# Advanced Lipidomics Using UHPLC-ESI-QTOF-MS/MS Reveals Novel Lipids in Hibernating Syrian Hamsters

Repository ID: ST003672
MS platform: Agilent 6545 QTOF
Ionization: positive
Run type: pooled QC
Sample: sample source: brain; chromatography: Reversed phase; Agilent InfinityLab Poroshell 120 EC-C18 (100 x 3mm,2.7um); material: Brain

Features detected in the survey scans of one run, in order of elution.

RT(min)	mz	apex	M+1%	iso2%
1.60	409.307	2.1e3	-	-
1.60	228.179	1.5e3	-	-
1.64	592.264	5.3e3	39	-
1.64	614.246	2.6e3	32	-
1.64	636.229	1.1e3	-	-
1.64	468.308	9.1e2	-	-
1.65	374.324	1.2e3	-	-
1.65	734.205	8.2e2	-	-
1.67	603.293	3.1e3	38	-
1.67	273.185	1.3e3	-	-
1.67	643.285	1.2e3	-	-
1.67	349.237	9.2e2	-	-
1.67	621.304	8.4e2	-	-
1.67	410.311	8.2e2	-	-
1.69	223.116	5.7e3	-	-
1.69	339.289	9.0e2	-	-
1.69	568.264	8.1e2	-	-
1.70	371.327	3.5e3	-	-
1.70	357.299	3.0e3	30	-
1.70	546.282	2.3e3	34	-
1.70	539.277	2.0e3	-	-
1.70	511.397	1.6e3	-	-
1.70	429.380	1.5e3	-	-
1.70	397.293	1.4e3	-	-
1.70	310.274	1.2e3	-	-
1.70	368.278	8.1e2	-	-
1.72	373.295	4.1e3	-	-
1.72	274.274	1.7e3	-	-
1.72	281.247	1.1e3	-	-
1.72	412.252	7.7e2	-	-
1.74	395.277	3.8e3	-	-
1.74	368.327	2.3e3	28	-
1.74	230.248	2.1e3	17	-
1.74	411.251	9.3e2	-	-
1.75	441.788	8.1e3	54	-
1.75	882.568	2.8e3	48	-
1.75	226.134	1.5e3	-	-
1.75	176.139	1.3e3	-	-
1.75	435.320	8.5e2	-	-
1.77	194.118	7.7e3	-	-
1.77	613.405	9.4e2	-	-
1.77	515.277	8.6e2	-	-
1.79	398.315	7.0e3	-	-
1.79	468.308	3.4e3	26	-
1.79	416.337	1.4e3	41	-
1.79	258.278	1.3e3	-	-
1.79	392.280	1.1e3	-	-
1.79	362.269	8.9e2	-	-
1.79	561.365	8.1e2	73	-
1.79	491.383	7.8e2	-	-
1.80	400.291	1.0e3	-	-
1.80	524.277	9.3e2	-	-
1.82	121.051	7.6e3	-	-
1.82	596.356	1.9e3	32	-
1.82	428.383	9.5e2	-	-
1.82	385.304	9.1e2	-	-
1.84	518.325	1.1e3	-	-
1.85	164.930	3.7e3	-	-
1.85	399.318	1.5e3	-	-
1.85	208.133	1.0e3	-	-
1.87	288.290	6.2e3	22	-
1.87	610.371	2.9e3	39	-
1.87	403.233	2.5e3	-	-
1.87	178.123	1.7e3	-	-
1.87	722.507	1.2e3	41	-
1.87	284.889	8.4e2	-	-
1.89	452.277	1.6e3	21	-
1.90	298.274	2.8e3	25	-
1.90	280.263	1.6e3	-	-
1.90	477.354	1.6e3	-	-
1.90	678.477	1.2e3	53	-
1.90	279.093	1.1e3	-	-
1.92	419.301	2.0e3	29	-
1.92	461.323	8.2e2	-	-
1.94	472.343	3.6e3	36	-
1.94	186.912	2.7e3	-	-
1.94	400.343	9.1e2	-	-
1.95	634.452	2.1e3	31	-
1.95	516.306	1.7e3	33	-
1.95	324.228	7.9e2	-	-
1.97	227.175	8.9e3	-	-
1.97	554.309	1.5e3	-	-
1.97	344.280	1.1e3	-	-
2.00	315.264	4.4e3	29	-
2.00	390.321	3.8e3	-	-
2.00	432.351	3.2e3	-	-
2.00	395.276	2.8e3	30	-
2.00	590.426	2.6e3	32	-
2.00	442.345	2.5e3	-	-
2.00	414.336	1.8e3	-	-
2.00	411.322	1.2e3	30	-
2.00	566.321	1.1e3	-	-
2.04	548.274	6.9e3	25	-
2.04	452.277	6.6e3	30	-
2.04	555.293	2.5e3	24	-
2.04	454.347	2.3e3	-	-
2.04	572.298	1.3e3	52	-
2.04	474.260	1.1e3	40	-
2.04	595.285	7.9e2	-	-
2.05	520.339	4.5e3	31	-
2.05	445.317	1.2e3	47	-
2.07	546.400	3.1e3	33	-
2.07	498.282	2.3e3	35	-
2.07	135.044	1.1e3	-	-
2.07	392.279	1.1e3	-	-
2.07	391.780	9.3e2	-	-
2.09	590.322	5.9e3	29	-
2.09	626.392	2.9e3	34	-
2.09	456.286	1.5e3	31	-
2.09	398.232	1.3e3	-	-
2.10	524.276	6.9e3	-	-
2.10	546.257	2.9e3	26	-
2.10	287.208	1.3e3	-	-
2.10	580.325	9.4e2	-	-
2.10	361.274	9.2e2	-	-
2.10	350.336	8.3e2	-	-
2.10	652.416	8.1e2	-	-
2.12	236.128	1.7e3	-	-
2.12	375.275	1.2e3	-	-
2.12	594.340	9.7e2	-	-
2.14	407.301	7.1e3	25	-
2.14	433.328	4.7e3	25	-
2.14	332.964	2.6e3	-	-
2.15	429.288	2.8e3	29	-
2.15	478.292	1.3e3	42	-
2.15	370.296	8.8e2	-	-
2.17	566.321	9.1e3	35	-
2.17	482.324	3.4e3	23	-
2.17	395.305	2.6e3	-	-
2.17	1051.577	2.6e3	-	-
2.17	584.345	2.5e3	-	-
2.17	409.320	2.4e3	30	-
2.17	652.259	2.4e3	33	-
2.17	690.215	2.1e3	35	-
2.17	564.247	2.1e3	-	-
2.17	423.337	2.0e3	-	-
2.17	443.305	1.9e3	-	-
2.17	668.232	1.7e3	27	-
2.17	758.204	1.7e3	32	-
2.17	1095.541	1.6e3	-	-
2.17	396.320	1.3e3	-	-
2.17	586.229	1.1e3	-	-
2.17	712.196	1.1e3	-	-
2.17	508.283	9.5e2	-	-
2.17	415.274	8.5e2	-	-
2.17	508.339	8.0e2	-	-
2.19	449.324	4.7e3	24	-
2.19	458.347	3.1e3	-	-
2.19	391.271	2.5e3	-	-
2.19	499.353	1.3e3	-	-
2.19	581.309	1.2e3	-	-
2.19	592.238	1.0e3	-	-
2.19	612.243	8.9e2	-	-
2.19	732.546	8.6e2	-	-
2.19	413.252	8.4e2	-	-
2.20	318.300	1.2e3	-	-
2.20	666.433	8.7e2	-	-
2.22	341.278	8.1e3	-	-
2.22	542.321	2.1e3	-	-
2.22	688.519	1.6e3	28	-
2.22	626.329	1.5e3	33	-
2.24	414.321	1.8e3	-	-
2.24	578.392	1.7e3	34	-
2.24	560.346	1.7e3	45	-
2.24	568.257	1.7e3	-	-
2.24	457.320	1.6e3	-	-
2.24	1047.544	1.4e3	-	-
2.24	272.259	1.0e3	-	-
2.24	590.244	8.5e2	-	-
2.24	455.346	8.5e2	-	-
2.24	124.025	7.7e2	-	-
2.25	284.331	5.3e3	22	-
2.25	1003.576	2.3e3	-	-
2.25	666.215	2.1e3	-	-
2.25	628.260	1.9e3	46	-
2.25	540.246	1.9e3	-	-
2.25	415.295	1.8e3	-	-
2.25	644.232	1.7e3	-	-
2.25	734.204	1.3e3	-	-
2.25	1025.562	1.2e3	-	-
2.25	588.244	1.1e3	-	-
2.25	688.198	1.1e3	-	-
2.25	543.379	9.2e2	-	-
2.25	484.281	9.0e2	-	-
2.25	654.253	8.1e2	-	-
2.25	562.231	7.7e2	-	-
2.29	574.314	2.2e3	42	-
2.30	478.292	6.8e3	31	-
2.30	332.325	2.2e3	-	-
2.30	342.299	9.5e2	-	-
2.30	497.424	8.3e2	-	-
2.30	293.248	7.9e2	-	-
2.32	459.344	7.4e3	31	7
2.32	493.292	2.2e3	-	-
2.32	511.304	1.4e3	-	-
2.32	500.274	1.2e3	-	-
2.32	475.282	1.1e3	-	-
2.32	373.233	1.0e3	-	-
2.32	301.219	9.3e2	-	-
2.32	533.285	9.3e2	-	-
